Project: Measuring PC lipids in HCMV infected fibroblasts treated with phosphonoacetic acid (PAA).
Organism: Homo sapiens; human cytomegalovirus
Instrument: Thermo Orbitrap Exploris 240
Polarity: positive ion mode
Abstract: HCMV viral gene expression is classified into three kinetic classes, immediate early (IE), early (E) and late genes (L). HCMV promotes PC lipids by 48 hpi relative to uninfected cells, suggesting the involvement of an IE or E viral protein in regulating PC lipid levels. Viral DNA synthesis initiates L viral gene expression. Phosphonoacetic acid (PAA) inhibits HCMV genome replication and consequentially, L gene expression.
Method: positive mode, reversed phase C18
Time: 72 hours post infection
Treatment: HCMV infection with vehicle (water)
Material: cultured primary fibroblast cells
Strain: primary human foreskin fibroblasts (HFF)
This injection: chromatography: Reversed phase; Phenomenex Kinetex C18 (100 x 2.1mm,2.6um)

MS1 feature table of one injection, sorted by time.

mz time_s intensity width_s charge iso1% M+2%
367.3360 297 3.5e5 8 - - -
427.3030 297 3.3e5 9 - - -
255.2318 297 1.4e5 19 - - -
424.8967 297 1.4e5 39 - - -
908.5518 297 9.8e4 19 1 59 -
268.2635 297 8.1e4 13 - - -
560.8713 297 7.9e4 36 - - -
381.2975 298 4.0e5 10 - - -
387.3108 298 1.5e5 9 - - -
412.3112 298 1.0e5 12 - - -
548.3865 298 8.7e4 14 - - -
376.3421 298 7.4e4 8 - - -
385.3464 299 3.4e5 7 1 32 -
464.3134 299 2.3e5 11 1 28 -
371.1013 299 2.0e5 25 - - -
259.2420 299 1.4e5 9 - - -
377.2662 299 1.3e5 9 - - -
904.6930 299 1.2e5 8 1 75 -
461.3625 299 1.1e5 6 - - -
820.4993 299 9.1e4 23 - - -
586.5040 299 8.1e4 12 - - -
688.4285 299 7.2e4 13 - - -
587.3094 299 7.0e4 9 - - -
305.2474 300 2.7e5 11 1 25 -
315.1380 300 2.0e5 8 - - -
484.3659 300 1.5e5 6 - - -
480.3448 300 1.5e5 13 - - -
462.3529 300 1.2e5 5 - - -
389.3262 300 1.1e5 13 - - -
263.2369 300 1.0e5 16 - - -
950.6985 300 9.0e4 4 - - -
534.3705 300 7.5e4 16 - - -
612.1826 300 7.0e4 25 - - -
576.4174 301 3.8e5 17 1 35 -
906.6717 301 2.2e5 7 - - -
554.1760 301 1.1e5 10 - - -
284.2666 301 7.0e4 9 - - -
532.3396 302 5.0e5 9 - - -
511.5195 302 3.5e5 9 1 37 -
563.4051 302 1.4e5 14 - - -
440.3401 302 9.6e4 5 - - -
251.0468 303 2.5e5 15 - - -
862.6466 303 2.2e5 6 1 78 -
317.2409 303 2.1e5 38 - - -
501.3397 303 1.4e5 8 - - -
475.2970 303 1.2e5 22 - - -
436.3251 303 7.8e4 39 - - -
700.2531 303 7.1e4 11 - - -
346.2737 303 7.0e4 7 - - -
278.2454 304 8.5e5 12 1 18 -
399.3082 304 3.0e5 10 - - -
374.3628 304 1.7e5 11 - - -
554.3215 304 1.6e5 6 - - -
574.3866 304 8.6e4 5 - - -
492.3237 304 7.7e4 10 - - -
343.3685 304 7.3e4 5 - - -
493.3758 304 6.9e4 7 - - -
508.3758 305 5.3e5 11 1 26 -
818.6198 305 4.9e5 5 1 41 -
326.3052 305 4.2e5 10 - - -
562.4017 305 2.4e5 18 - - -
356.9092 305 1.4e5 27 - - -
251.1642 305 9.8e4 11 - - -
377.3261 305 7.7e4 15 - - -
774.5935 306 5.7e5 7 1 37 -
962.7351 306 2.1e5 5 - - -
336.3258 306 1.1e5 6 - - -
326.3781 306 9.8e4 37 - - -
219.1743 307 3.4e5 44 - - -
526.2879 307 3.1e5 8 - - -
508.3396 307 2.5e5 10 - - -
898.3964 307 8.5e4 4 - - -
730.5673 308 7.7e5 6 1 43 -
504.3058 308 6.0e5 8 - - -
435.3680 308 2.1e5 4 - - -
357.3838 308 1.1e5 14 - - -
289.2096 308 7.3e4 21 - - -
452.3942 309 4.7e5 8 1 28 -
379.2627 309 2.9e5 7 - - -
226.2165 309 1.6e5 19 - - -
487.3604 309 1.2e5 5 - - -
608.5225 309 1.2e5 9 - - -
374.3065 309 1.1e5 13 - - -
369.2401 310 9.1e5 8 1 20 -
348.3108 310 8.7e5 8 1 26 -
686.5410 310 8.3e5 7 1 39 13
546.3528 310 3.0e5 9 - - -
390.3578 310 2.4e5 10 - - -
239.2368 310 2.4e5 6 - - -
404.3733 310 1.3e5 8 - - -
407.3323 310 7.2e4 21 - - -
268.2635 311 2.5e5 7 - - -
1020.7757 311 2.4e5 5 1 47 -
257.2475 311 2.4e5 7 - - -
341.3525 311 2.4e5 6 - - -
489.2407 311 1.9e5 6 - - -
337.2714 311 1.6e5 11 - - -
418.3892 311 1.6e5 6 - - -
415.2364 311 1.1e5 4 - - -
355.3684 311 9.3e4 7 - - -
397.2733 311 7.8e4 6 - - -
743.5428 312 5.8e5 8 1 62 -
432.4045 312 3.3e5 8 - - -
247.2419 312 2.5e5 7 - - -
383.3996 312 1.8e5 8 - - -
519.4049 312 1.6e5 6 - - -
420.3318 312 9.1e4 25 - - -
908.2591 312 8.4e4 32 - - -
369.3840 312 8.3e4 5 - - -
492.1660 312 6.9e4 15 - - -
304.2610 313 6.6e5 7 1 23 -
265.2525 313 4.2e5 10 1 23 -
537.5350 313 2.4e5 5 - - -
565.5662 313 1.6e5 6 - - -
634.5379 313 1.5e5 4 - - -
699.2561 313 1.2e5 10 - - -
321.3151 313 1.2e5 22 - - -
687.2016 315 1.1e5 10 - - -
303.2253 316 1.6e5 27 - - -
325.2714 316 1.2e5 5 - - -
445.1198 316 9.7e4 14 - - -
550.3865 317 4.2e5 9 1 30 -
548.4259 317 2.6e5 6 2 100 -
1078.8189 317 2.6e5 8 - - -
850.5099 317 9.1e4 10 - - -
564.4260 317 8.0e4 7 - - -
457.3501 318 8.8e4 7 - - -
468.3892 318 8.7e4 9 - - -
419.3155 318 8.0e4 11 - - -
352.8975 318 7.1e4 11 - - -
379.2819 318 4.9e5 8 1 29 -
374.3268 318 8.0e4 6 - - -
311.2943 318 7.3e4 12 - - -
478.4462 319 5.7e5 6 1 30 -
214.2165 319 1.7e5 38 - - -
257.1876 319 1.6e5 21 - - -
238.1671 319 8.8e4 8 - - -
464.4307 320 7.0e5 7 1 27 -
408.3683 320 6.9e5 7 1 29 -
429.2977 320 6.0e5 6 1 25 -
577.4472 320 5.3e5 5 2 64 -
1136.8598 320 2.3e5 7 1 81 -
696.4810 320 1.7e5 9 - - -
439.3200 320 1.5e5 7 - - -
411.3081 320 9.2e4 8 - - -
311.1793 321 1.9e5 9 - - -
803.6005 321 1.3e5 6 - - -
217.1071 321 7.2e4 10 - - -
466.3291 322 2.7e5 10 - - -
449.3837 322 1.7e5 7 - - -
681.4948 322 1.1e5 7 - - -
297.2788 322 1.1e5 6 - - -
402.3576 322 1.1e5 8 - - -
288.9218 322 7.4e4 18 - - -
466.4101 323 5.8e5 5 1 31 -
383.3132 323 4.2e5 7 1 23 -
628.1944 323 2.5e5 7 - - -
629.1953 323 1.8e5 7 - - -
279.0933 323 1.2e5 28 - - -
659.4811 323 9.8e4 11 2 88 -
228.1959 323 9.2e4 5 - - -
938.5620 323 6.9e4 13 - - -
606.4677 324 7.2e5 5 2 68 -
1194.9019 324 1.9e5 7 1 94 -
491.4571 324 1.7e5 11 - - -
274.2740 324 1.4e5 13 - - -
487.4467 324 1.0e5 4 - - -
790.5591 324 9.8e4 13 - - -
378.3093 324 8.2e4 5 - - -
513.8424 325 3.8e5 8 - - -
327.2894 325 2.8e5 7 1 28 -
405.3576 325 2.1e5 6 - - -
637.4682 325 1.7e5 7 2 86 -
615.4552 325 1.6e5 8 2 81 -
369.2978 325 1.5e5 5 - - -
578.4415 325 9.7e4 6 - - -
458.4203 325 9.1e4 15 - - -
240.2321 325 7.3e4 5 - - -
417.3575 326 3.6e5 5 - - -
345.2998 326 3.0e5 8 - - -
476.4306 326 2.2e5 4 - - -
422.3841 326 2.0e5 6 - - -
369.3474 326 1.8e5 5 - - -
518.4777 326 1.5e5 6 - - -
504.4623 326 1.2e5 4 - - -
427.2836 326 7.1e4 8 - - -
311.0980 327 4.6e5 5 - - -
450.3791 327 2.8e5 5 - - -
593.4421 327 2.4e5 8 - - -
434.3842 327 2.2e5 4 - - -
433.3523 327 1.8e5 4 - - -
270.2791 327 1.8e5 14 - - -
388.1823 327 1.5e5 6 - - -
490.4463 327 1.4e5 12 - - -
427.3394 327 1.2e5 7 - - -
497.3814 327 9.9e4 18 - - -
694.5017 327 9.6e4 6 - - -
566.8885 327 7.3e4 7 - - -
226.1995 327 6.9e4 16 - - -
415.3417 328 8.3e5 6 1 29 -
635.4887 328 6.9e5 6 2 59 -
534.4727 328 4.5e5 5 1 25 -
471.3080 328 3.1e5 6 - - -
520.4567 328 1.8e5 7 - - -
1252.9446 328 1.7e5 5 - - -
328.3210 328 1.5e5 8 - - -
296.2948 328 1.2e5 9 - - -
1138.7548 329 5.3e5 7 1 70 -
506.4415 329 2.7e5 5 - - -
510.3915 329 2.2e5 9 - - -
483.3467 329 2.1e5 20 - - -
493.4296 329 1.2e5 4 - - -
549.4156 330 2.2e5 6 - - -
611.1848 330 1.0e5 20 - - -
590.4331 330 7.2e4 7 - - -
664.5096 331 9.2e5 5 2 61 -
384.3472 331 5.5e5 10 - - -
485.4675 331 5.0e5 24 1 38 -
337.2714 331 3.5e5 6 - - -
237.0792 331 2.6e5 6 - - -
334.3315 331 2.5e5 5 - - -
434.1693 331 2.0e5 4 - - -
527.4026 331 1.9e5 4 - - -
355.2609 331 1.9e5 5 - - -
457.4360 331 1.8e5 8 - - -
363.2528 331 1.5e5 13 - - -
294.9389 331 1.4e5 12 - - -
662.4995 331 1.3e5 5 - - -
471.4519 332 3.0e5 11 - - -
1310.9865 332 2.0e5 4 - - -
230.2114 332 1.3e5 41 - - -
508.3760 333 1.8e5 10 - - -
536.3707 333 1.3e5 5 - - -
567.5822 334 4.6e5 5 - - -
256.0460 334 2.6e5 12 - - -
425.4462 335 2.4e5 6 - - -
423.3266 335 2.2e5 5 - - -
709.5935 335 2.2e5 5 - - -
722.5516 337 8.7e5 4 - - -
755.5794 337 4.7e5 6 - - -
490.3889 338 8.6e5 16 - - -
407.2939 338 8.5e5 5 - - -
406.3291 338 7.0e5 3 - - -
826.7306 338 5.4e5 4 - - -
432.4050 339 5.4e5 7 - - -
446.4204 339 4.6e5 5 - - -
366.3731 339 4.3e5 6 - - -
466.2752 339 3.2e5 5 - - -
696.5535 340 3.9e5 14 - - -
200.2009 341 4.3e5 35 - - -
592.4572 341 3.4e5 26 - - -
781.0956 342 5.3e5 5 - - -
422.3265 342 3.8e5 32 - - -
702.2135 342 5.4e5 6 - - -
825.6770 343 9.1e5 5 1 69 -
544.4354 344 3.4e5 17 - - -
441.3548 345 8.0e5 6 - - -
532.3994 345 4.8e5 28 - - -
728.6174 345 2.9e5 9 - - -
423.3262 345 2.7e5 10 - - -
760.2206 346 3.2e5 17 - - -
883.7191 347 7.9e5 6 1 83 -
408.3110 347 2.8e5 16 - - -
259.1902 347 2.3e5 9 - - -
806.5526 348 9.1e5 21 - - -
578.4410 348 4.2e5 28 - - -
564.4258 348 4.1e5 18 - - -
532.4355 348 4.0e5 23 - - -
906.5721 348 4.0e5 7 1 89 -
549.2407 348 3.9e5 22 - - -
467.3826 348 2.1e5 18 - - -
941.7612 349 8.1e5 4 - - -
372.3189 349 6.7e5 24 - - -
491.3925 349 3.6e5 21 - - -
560.4310 349 2.9e5 10 - - -
436.3420 350 7.7e5 30 - - -
311.2946 350 3.5e5 9 - - -
610.1840 351 1.9e5 7 - - -
999.8033 352 3.9e5 4 - - -
430.9138 352 2.5e5 9 - - -
458.4204 355 5.3e5 20 - - -
425.4463 355 2.7e5 15 - - -
472.4359 356 5.7e5 14 1 37 -
310.2310 356 4.1e5 15 - - -
437.3449 356 3.2e5 5 - - -
566.4413 357 4.8e5 5 - - -
345.3363 357 4.7e5 6 - - -
784.5782 357 4.3e5 23 - - -
202.1802 357 4.3e5 36 - - -
546.4148 357 3.7e5 26 - - -
961.6732 358 9.0e5 5 - - -
776.2326 358 4.4e5 5 - - -
722.5321 358 3.5e5 17 - - -
216.1959 358 3.4e5 15 - - -
801.5976 358 2.7e5 13 - - -
1197.6826 359 7.2e5 3 - - -
430.3890 359 5.6e5 21 - - -
795.6663 359 4.9e5 5 - - -
685.2033 359 3.5e5 14 - - -
1177.7108 359 3.0e5 8 - - -
698.2548 359 2.6e5 9 - - -
444.4045 360 4.0e5 24 - - -
520.3994 360 3.1e5 17 - - -
219.1743 360 3.0e5 17 - - -
783.5744 361 4.7e5 20 - - -
493.4242 361 3.5e5 16 - - -
548.3860 361 2.5e5 16 - - -
853.7086 362 6.7e5 6 - - -
369.3360 362 5.0e5 4 - - -
212.2009 362 3.6e5 70 - - -
562.4017 362 3.4e5 12 - - -
367.2633 363 3.8e5 8 - - -
532.4358 363 3.0e5 7 - - -
214.2166 363 2.0e5 48 - - -
750.6004 364 6.8e5 5 - - -
397.4151 364 6.1e5 4 - - -
321.3151 365 7.8e5 5 - - -
1082.6923 365 7.4e5 6 1 77 -
911.7503 365 6.1e5 6 1 52 -
439.4621 365 3.8e5 10 1 48 -
544.4357 365 2.0e5 12 - - -
650.4752 366 4.3e5 7 1 60 -
748.5481 366 2.4e5 16 - - -
673.5269 366 5.5e5 7 1 51 -
1044.6448 366 2.7e5 4 - - -
368.3798 366 1.9e5 13 - - -
338.2842 367 5.5e5 21 - - -
931.7191 367 5.0e5 4 - - -
1022.6618 367 3.5e5 5 - - -
764.5436 368 5.6e5 7 1 47 -
969.7925 368 5.0e5 5 1 44 -
719.5694 368 4.4e5 5 - - -
812.5424 368 3.7e5 5 1 63 -
430.9135 368 2.4e5 23 - - -
497.3814 368 1.3e5 25 - - -
718.5371 368 1.1e5 12 - - -
201.2043 368 7.9e4 7 - - -
769.4991 369 6.1e5 7 1 55 -
791.4807 369 3.3e5 6 - - -
747.5163 369 3.3e5 6 - - -
355.0699 369 2.6e5 9 - - -
371.1012 369 1.6e5 7 - - -
277.1798 369 1.6e5 38 - - -
311.2581 369 1.5e5 6 - - -
802.5950 369 1.4e5 13 - - -
306.2768 369 1.2e5 6 - - -
467.4934 370 3.8e5 13 1 35 -
453.4777 370 3.2e5 15 - - -
423.3256 370 2.9e5 32 - - -
1027.8336 370 2.1e5 6 - - -
687.5588 370 2.0e5 6 - - -
592.4389 370 2.0e5 9 - - -
775.5677 370 1.9e5 14 - - -
441.2976 370 1.7e5 15 - - -
549.3892 370 9.5e4 6 - - -
887.6928 371 4.4e5 4 1 75 -
520.4356 371 3.4e5 25 - - -
661.5276 371 1.9e5 5 - - -
624.2356 371 1.0e5 10 - - -
356.9092 371 9.1e4 9 - - -
1227.7568 372 8.7e5 4 1 81 -
934.6396 372 5.3e5 7 1 63 26
506.4199 372 4.3e5 16 - - -
556.2549 372 2.7e5 21 1 41 -
521.4392 372 1.9e5 13 - - -
226.1995 372 8.9e4 13 - - -
736.5467 373 1.4e5 11 - - -
843.5143 374 8.3e5 7 1 52 -
676.4911 374 7.2e5 12 1 43 -
826.5437 374 6.1e5 6 1 50 -
419.3156 374 6.0e5 17 1 38 -
831.4993 374 6.0e5 7 1 38 -
549.4875 374 4.7e5 6 1 39 -
850.2510 374 3.8e5 5 1 79 -
809.5168 374 3.1e5 6 - - -
599.4280 374 2.8e5 4 - - -
859.4858 374 2.0e5 5 - - -
282.2215 374 1.5e5 30 - - -
385.2738 374 1.3e5 6 - - -
728.5081 374 1.2e5 9 - - -
831.5741 374 9.2e4 10 - - -
843.6664 375 4.4e5 4 - - -
821.5313 375 4.4e5 7 1 49 -
816.5744 375 3.9e5 5 1 47 -
865.4967 375 3.8e5 6 1 56 20
626.3848 375 2.7e5 6 - - -
853.4815 375 2.3e5 4 - - -
303.2253 375 1.6e5 37 - - -
454.4812 375 1.2e5 7 - - -
1001.4719 375 1.0e5 5 - - -
800.5482 375 8.7e4 10 - - -
558.4521 375 8.1e4 5 - - -
795.5148 376 5.4e5 9 1 58 -
625.3814 376 4.1e5 13 - - -
817.4971 376 2.5e5 9 1 48 -
1040.6741 376 2.2e5 4 - - -
642.4081 376 1.9e5 12 1 53 -
698.4713 376 1.8e5 13 - - -
1063.6592 376 1.2e5 4 - - -
773.5314 377 2.9e5 6 1 52 -
